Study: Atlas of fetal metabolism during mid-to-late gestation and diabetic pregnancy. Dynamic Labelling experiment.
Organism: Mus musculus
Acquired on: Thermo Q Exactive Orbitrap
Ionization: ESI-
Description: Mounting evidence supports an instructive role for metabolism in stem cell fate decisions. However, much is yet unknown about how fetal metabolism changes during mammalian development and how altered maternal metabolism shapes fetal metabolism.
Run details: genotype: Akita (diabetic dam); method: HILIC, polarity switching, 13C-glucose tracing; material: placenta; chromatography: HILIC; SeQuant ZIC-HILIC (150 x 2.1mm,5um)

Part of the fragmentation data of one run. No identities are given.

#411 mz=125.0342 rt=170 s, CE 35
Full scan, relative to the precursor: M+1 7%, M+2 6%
69.0332/5
81.0331/3
125.0342/100

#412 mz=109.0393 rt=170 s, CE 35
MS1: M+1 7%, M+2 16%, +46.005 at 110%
68.9342/70
72.8224/58
82.8279/70
83.0123/59
83.0486/100
91.6559/80

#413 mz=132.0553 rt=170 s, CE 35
72.9917/3
80.9638/8
106.0397/4
107.0237/4
107.0351/5
115.9192/100
116.9195/9

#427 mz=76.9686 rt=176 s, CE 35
59.9659/1
76.9686/100

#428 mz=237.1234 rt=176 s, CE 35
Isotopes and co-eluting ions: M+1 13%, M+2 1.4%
124.0060/3
124.8833/2
193.1332/22
207.0368/2
237.1235/100

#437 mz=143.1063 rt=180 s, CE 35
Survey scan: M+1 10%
66.9073/2
72.0076/6
74.0234/13
78.9983/2
91.0288/2
99.0436/10
99.0543/2
99.0798/4
143.1062/100

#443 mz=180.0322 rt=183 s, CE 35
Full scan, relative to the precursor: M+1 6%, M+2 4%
72.9917/27
74.9948/23
85.8695/8
118.1530/9
119.0486/43
135.0437/87
163.0389/100

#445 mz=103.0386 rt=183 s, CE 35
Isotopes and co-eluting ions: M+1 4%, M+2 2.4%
59.0124/100
103.0386/27

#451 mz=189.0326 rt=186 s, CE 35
50.2792/70
55.6822/80
58.3524/65
95.5356/89
96.6164/85
98.2175/75
101.7472/92
112.7752/100
118.2580/74
127.1642/77
149.9810/83

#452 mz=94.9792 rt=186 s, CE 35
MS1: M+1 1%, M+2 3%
76.9686/100
94.9791/62

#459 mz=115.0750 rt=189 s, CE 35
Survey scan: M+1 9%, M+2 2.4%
59.0125/4
71.0090/3
71.0123/27
71.0486/18
74.0233/17
78.8853/4
99.9243/19
115.0749/100

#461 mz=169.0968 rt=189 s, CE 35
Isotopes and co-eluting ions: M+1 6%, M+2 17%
71.0123/9
88.9445/3
96.9601/3
125.0957/10
150.9875/5
151.0487/4
169.0970/100

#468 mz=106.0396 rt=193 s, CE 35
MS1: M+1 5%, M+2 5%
62.3620/2
64.0178/10
65.0131/16
73.3956/2
88.8450/2
106.0395/100

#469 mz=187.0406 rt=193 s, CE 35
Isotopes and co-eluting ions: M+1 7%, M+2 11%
71.0122/4
115.0192/55
125.0955/4
144.0439/2
149.9851/6
187.0404/100

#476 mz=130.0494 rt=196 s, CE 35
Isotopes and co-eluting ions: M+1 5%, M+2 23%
58.0284/13
88.0389/100
130.0493/12

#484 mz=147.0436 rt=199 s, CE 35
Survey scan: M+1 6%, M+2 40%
61.9870/26
87.0075/22
89.0230/92
106.0392/25
119.0487/31
147.0437/100

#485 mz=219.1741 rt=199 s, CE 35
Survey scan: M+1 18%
134.9211/1
147.0843/1
157.0758/2
219.1743/100

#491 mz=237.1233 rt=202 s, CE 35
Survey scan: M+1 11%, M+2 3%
59.9026/2
74.0233/3
89.9912/2
105.0453/2
149.9847/2
191.9790/2
193.1329/15
228.9935/2
237.1236/100

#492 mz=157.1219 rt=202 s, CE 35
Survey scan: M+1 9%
51.9128/1
52.8945/1
65.0133/2
87.0438/1
113.0593/7
130.0397/2
134.9715/4
157.1220/100

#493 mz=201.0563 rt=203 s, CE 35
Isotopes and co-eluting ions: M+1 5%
89.0229/15
115.0192/100
201.0563/36

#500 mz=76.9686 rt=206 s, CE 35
59.9659/1
76.9686/100

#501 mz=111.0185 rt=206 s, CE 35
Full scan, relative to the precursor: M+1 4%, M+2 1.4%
83.0123/1
83.0487/1
105.0640/1
111.0184/100

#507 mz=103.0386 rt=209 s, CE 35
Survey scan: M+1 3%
59.0124/100
73.0280/76
103.0385/40

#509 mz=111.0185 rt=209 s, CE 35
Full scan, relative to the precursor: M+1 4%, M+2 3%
57.0332/6
68.9942/100
69.0330/14
75.0944/7
85.0279/11
89.8914/8
101.9595/9

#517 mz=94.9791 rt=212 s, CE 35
76.9686/100
94.9791/61

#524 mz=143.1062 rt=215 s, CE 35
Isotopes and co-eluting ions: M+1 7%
58.0283/2
62.0750/2
83.0483/2
99.0436/9
99.0798/2
115.0394/2
143.1062/100

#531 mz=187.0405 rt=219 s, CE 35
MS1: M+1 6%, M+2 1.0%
71.0124/3
115.0192/53
187.0404/100

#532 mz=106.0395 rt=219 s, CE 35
64.0179/8
65.0131/18
78.9505/2
79.0282/2
106.0395/100

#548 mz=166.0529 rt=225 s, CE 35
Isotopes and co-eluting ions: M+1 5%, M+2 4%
62.9050/6
81.9516/100
81.9597/21
82.9589/13
104.0842/7
119.9233/6
125.0958/8
153.0050/10

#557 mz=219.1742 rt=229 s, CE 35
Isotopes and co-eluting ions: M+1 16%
60.0031/1
73.0279/2
73.9728/1
106.1214/1
123.0049/1
146.8854/1
157.0756/6
219.1743/100
